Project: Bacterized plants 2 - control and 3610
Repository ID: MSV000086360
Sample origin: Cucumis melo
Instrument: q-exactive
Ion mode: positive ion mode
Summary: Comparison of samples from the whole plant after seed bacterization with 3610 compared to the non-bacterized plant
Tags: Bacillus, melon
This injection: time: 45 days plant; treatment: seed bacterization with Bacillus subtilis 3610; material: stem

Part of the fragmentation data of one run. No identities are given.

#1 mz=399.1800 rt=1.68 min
mz,intensity
152.071,238
166.086,89
182.081,375
194.081,999
200.092,42
212.092,748
243.113,51
271.108,183
299.102,44
317.114,64
363.156,109

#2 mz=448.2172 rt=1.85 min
mz,intensity
177.055,156
195.065,55
251.092,57
256.154,220
301.176,999
302.160,52
343.187,246

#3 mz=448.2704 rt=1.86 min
mz,intensity
145.028,54
163.039,59
177.055,361
195.065,263
251.091,47
256.155,235
269.102,154
284.149,34
301.176,999
302.160,62
343.187,274

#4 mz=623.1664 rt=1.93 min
mz,intensity
98.976,525
116.986,223
137.060,84
144.981,670
158.997,999
162.991,612
177.007,436
205.002,578
219.018,71
223.013,105
263.060,259
265.023,640
367.087,76
397.097,92
400.086,81
415.107,614
457.116,827
475.127,288

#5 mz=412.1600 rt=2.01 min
mz,intensity
121.029,999
130.087,40
131.049,73
137.060,419
163.076,373
175.076,267
179.071,142
185.060,42
189.091,42
191.070,35
205.087,91
235.097,401
311.128,83

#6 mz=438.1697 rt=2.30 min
mz,intensity
152.071,63
166.085,51
226.096,51
229.133,475
271.144,333
289.155,999
299.138,95
317.148,77

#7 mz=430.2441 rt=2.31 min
mz,intensity
104.905,33
121.028,399
137.096,268
223.133,999
265.870,34

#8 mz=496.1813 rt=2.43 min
mz,intensity
129.054,31
137.060,999
177.055,71
191.071,43
203.070,87
249.091,33
267.102,112
277.086,179
294.088,35
295.096,46
307.081,42
309.111,154
327.123,90
345.135,45
431.134,250

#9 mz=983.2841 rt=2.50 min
mz,intensity
75.034,32
117.033,35
145.029,313
177.055,999
201.056,32
287.058,39
293.057,34
299.055,226
329.066,362
339.087,37
353.065,123
391.062,35
395.075,45
413.086,42
431.097,70
449.108,47

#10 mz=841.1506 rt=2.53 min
mz,intensity
95.889,53
176.996,69
244.299,60
351.020,89
360.303,74
369.029,793
381.030,73
387.039,999
393.028,136
399.038,132
405.048,83
411.039,141
429.044,67
471.061,100
537.998,67
693.112,68
795.144,110

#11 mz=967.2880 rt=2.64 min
mz,intensity
117.034,48
145.029,262
175.040,52
177.055,999
179.071,46
201.055,65
283.060,245
313.071,372
325.107,61
337.070,172
349.070,48
367.081,84
379.081,63
397.092,68
415.102,58
433.115,92

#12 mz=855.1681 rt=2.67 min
mz,intensity
144.855,59
244.765,62
248.831,66
253.152,50
351.019,98
369.027,987
381.031,59
387.040,999
393.030,310
399.040,90
411.039,230
516.857,60
707.116,91
809.157,286
828.078,64
